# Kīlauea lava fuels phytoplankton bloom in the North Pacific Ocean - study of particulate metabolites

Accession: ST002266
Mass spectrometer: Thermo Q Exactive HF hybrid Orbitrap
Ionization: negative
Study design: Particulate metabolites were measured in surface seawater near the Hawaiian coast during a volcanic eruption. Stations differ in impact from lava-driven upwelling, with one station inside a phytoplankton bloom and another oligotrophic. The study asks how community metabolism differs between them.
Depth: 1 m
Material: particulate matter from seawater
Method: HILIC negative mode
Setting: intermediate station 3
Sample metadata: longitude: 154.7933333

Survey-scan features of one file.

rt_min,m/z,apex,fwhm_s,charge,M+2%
9.85,180.066,9.8e4,25,-,-
9.85,259.921,9.0e4,20,-,-
9.85,459.140,6.5e4,11,-,-
9.85,286.877,6.2e4,19,-,-
9.85,124.990,6.1e4,21,-,-
9.85,179.034,5.8e4,6,-,-
9.85,215.937,5.2e4,20,-,-
9.85,176.836,4.6e4,9,-,-
9.85,346.891,4.3e4,8,-,-
9.87,136.877,2.8e5,39,-,-
9.87,176.843,4.6e4,13,-,-
9.87,335.903,4.5e4,17,-,-
9.87,212.947,4.0e4,8,-,-
9.88,314.906,2.3e5,25,-,-
9.88,108.936,1.6e5,57,-,-
9.88,61.017,1.1e5,4,-,-
9.88,174.954,4.5e4,17,-,-
9.88,229.072,4.0e4,17,-,-
9.90,102.055,7.6e4,17,-,-
9.90,92.959,7.5e4,36,-,-
9.90,197.068,6.6e4,23,-,-
9.90,443.867,3.2e4,26,-,-
9.91,127.050,3.5e5,20,-,-
9.91,127.075,2.2e5,9,-,-
9.91,180.044,1.8e5,9,-,-
9.91,177.859,5.0e4,45,-,-
9.93,157.036,3.1e5,11,-,-
9.93,217.108,1.3e5,9,-,-
9.93,60.966,8.6e4,14,-,-
9.93,357.955,8.0e4,45,-,-
9.93,190.816,7.1e4,10,-,-
9.93,212.948,4.8e4,12,-,-
9.95,78.958,8.5e4,19,-,-
9.95,180.859,7.5e4,53,-,-
9.95,178.858,6.4e4,28,-,-
9.95,292.005,5.4e4,20,-,-
9.95,114.030,3.8e4,5,-,-
9.95,97.972,2.6e4,11,-,-
9.96,233.924,3.6e5,42,-,-
9.96,287.912,3.6e5,28,-,-
9.96,195.811,3.3e5,4,-,-
9.96,199.805,2.1e5,8,-,-
9.96,293.892,9.1e4,44,-,-
9.96,156.990,8.3e4,21,-,-
9.96,61.036,6.8e4,18,-,-
9.96,159.844,5.6e4,20,-,-
9.96,223.060,4.8e4,8,-,-
9.96,176.975,4.7e4,7,-,-
9.96,491.996,4.5e4,9,-,-
9.96,176.858,4.1e4,25,-,-
9.96,290.871,3.6e4,14,-,-
9.98,60.870,1.8e5,6,-,-
9.98,289.909,1.6e5,22,-,-
9.98,108.901,9.4e4,23,-,-
9.98,110.933,7.9e4,28,-,-
9.98,196.074,7.8e4,18,-,-
9.98,258.183,6.7e4,12,-,-
9.98,260.918,6.1e4,12,-,-
9.98,367.886,5.7e4,27,-,-
9.98,192.806,5.1e4,6,-,-
9.99,216.934,1.3e5,20,-,-
9.99,444.865,7.1e4,23,-,-
9.99,168.836,4.1e4,12,-,-
10.01,204.986,5.9e4,18,-,-
10.01,269.901,4.2e4,20,-,-
10.01,81.045,4.1e4,7,-,-
10.01,119.016,3.6e4,6,-,-
10.02,228.917,3.6e5,20,-,-
10.02,366.887,2.9e5,30,-,-
10.02,154.994,1.9e5,21,-,-
10.02,396.866,4.6e4,10,-,-
10.02,146.081,4.6e4,13,-,-
10.02,218.888,4.1e4,16,-,-
10.02,173.828,3.7e4,7,-,-
10.02,172.830,3.2e4,11,-,-
10.04,310.903,3.6e5,43,1,-
10.04,230.915,2.7e5,19,-,-
10.04,96.921,2.7e5,68,-,-
10.04,268.902,2.0e5,48,-,-
10.04,269.115,8.3e4,12,-,-
10.04,60.957,6.1e4,24,-,-
10.04,132.056,5.8e4,8,-,-
10.04,259.130,4.5e4,17,-,-
10.04,234.929,4.4e4,40,-,-
10.04,288.918,4.4e4,8,-,-
10.04,156.911,4.3e4,16,-,-
10.04,252.942,4.2e4,51,-,-
10.04,306.013,3.9e4,12,-,-
10.04,176.843,3.5e4,21,-,-
10.04,159.066,2.5e4,16,-,-
10.05,234.922,2.3e5,44,-,-
10.07,365.889,1.3e5,21,-,-
10.07,270.899,9.8e4,27,-,-
10.07,196.801,6.6e4,55,-,-
10.07,60.967,5.4e4,5,-,-
10.07,88.039,5.2e4,15,-,-
10.07,348.877,5.0e4,18,-,-
10.07,187.061,3.1e4,6,-,-
10.08,346.880,1.4e5,36,-,-
10.08,430.836,1.2e5,26,-,-
